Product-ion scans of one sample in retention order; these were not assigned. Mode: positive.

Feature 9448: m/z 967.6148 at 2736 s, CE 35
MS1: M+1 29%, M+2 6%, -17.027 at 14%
684.5715 100.0
655.6309 68.1
864.5546 66.6
777.2833 65.8
740.3843 64.7
908.6702 63.4
689.3673 54.0
556.4192 44.5
853.2319 42.4
437.2385 42.4
775.3501 31.1
687.2300 21.0
722.4387 20.9

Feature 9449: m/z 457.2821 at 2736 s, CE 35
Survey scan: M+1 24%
369.2096 100.0
285.0491 32.4
197.1990 15.9
215.2224 6.7
281.1776 5.9
351.0419 5.8
155.0041 4.8
206.8869 3.8
442.8102 2.3

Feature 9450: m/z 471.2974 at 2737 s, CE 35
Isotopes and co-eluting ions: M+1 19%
197.0378 100.0
369.0993 95.3
299.1784 72.6
383.2202 56.3
350.9565 16.2
281.1394 9.7
211.0799 9.1
215.1707 7.0
285.1597 5.2
155.0738 4.5
364.8790 3.0

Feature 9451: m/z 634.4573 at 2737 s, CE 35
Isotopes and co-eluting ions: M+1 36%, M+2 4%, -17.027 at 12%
617.1493 100.0
291.3286 6.9
335.1674 6.1
491.1052 3.6
573.2889 3.4
529.2947 2.3
221.1898 2.0

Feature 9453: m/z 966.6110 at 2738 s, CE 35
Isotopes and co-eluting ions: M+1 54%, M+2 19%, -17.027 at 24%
683.4301 100.0
685.3783 92.4
686.6332 73.9
838.4493 68.6
681.7485 63.2
852.6125 56.3
622.8654 49.3
949.8271 41.6
749.7350 23.2

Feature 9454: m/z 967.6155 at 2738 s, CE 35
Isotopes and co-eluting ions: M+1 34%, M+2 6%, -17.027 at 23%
689.1495 100.0
684.6672 78.0
687.6116 50.9
525.2534 39.6
785.3270 35.5
655.6755 30.9
549.1161 15.1
805.7964 13.0

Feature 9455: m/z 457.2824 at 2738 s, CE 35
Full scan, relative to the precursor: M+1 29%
369.1310 100.0
285.1309 94.8
197.0698 34.3
155.1503 16.1
280.9165 15.9
135.0363 5.6
440.2506 3.6
311.6893 3.4
351.3619 2.9
386.9761 2.3
210.8013 2.1

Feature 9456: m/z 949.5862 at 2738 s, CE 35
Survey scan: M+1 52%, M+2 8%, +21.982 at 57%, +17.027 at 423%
673.6060 100.0
503.0731 68.6
859.5308 51.6
931.5641 44.2
530.7159 40.6
787.2988 24.5

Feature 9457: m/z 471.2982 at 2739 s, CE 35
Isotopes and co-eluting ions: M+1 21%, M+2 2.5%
196.9487 100.0
369.1912 91.0
299.1096 77.9
383.1704 46.8
281.0819 11.7
215.2221 10.5
351.0898 10.4
155.1711 7.2
210.9922 6.0
285.1877 5.7
350.4253 4.2
263.2426 2.2

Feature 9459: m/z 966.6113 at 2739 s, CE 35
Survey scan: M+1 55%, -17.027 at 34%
689.1741 100.0
800.7560 87.4
522.6418 73.4
416.2750 64.4
804.7626 53.2
592.4379 51.7
373.3235 49.7
594.3681 46.1
686.5309 46.1
881.2896 42.7
685.5822 37.1
684.2669 34.8
561.1732 27.1

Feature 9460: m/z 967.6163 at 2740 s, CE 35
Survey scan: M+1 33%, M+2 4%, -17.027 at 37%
653.4581 100.0
921.7151 92.6
354.0786 80.4
865.4985 76.5
496.3271 61.9
887.5966 57.8
881.7467 57.3
891.9390 53.3
805.5084 50.8
869.2991 48.7
392.9075 23.7
771.4404 23.3

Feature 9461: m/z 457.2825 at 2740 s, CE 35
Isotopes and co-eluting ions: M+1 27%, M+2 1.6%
369.2395 100.0
285.1853 72.2
197.0416 27.1
155.1561 10.0
280.1483 5.4
280.9541 4.7
350.9780 3.6
215.0158 3.2
275.3360 2.1

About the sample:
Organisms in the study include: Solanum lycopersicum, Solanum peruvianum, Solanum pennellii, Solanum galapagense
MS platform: LTQ-FT (Thermo Fisher Scientific)
Sample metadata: cultivar: LA0716; organism: Solanum pennellii; tissue: fruit
Study: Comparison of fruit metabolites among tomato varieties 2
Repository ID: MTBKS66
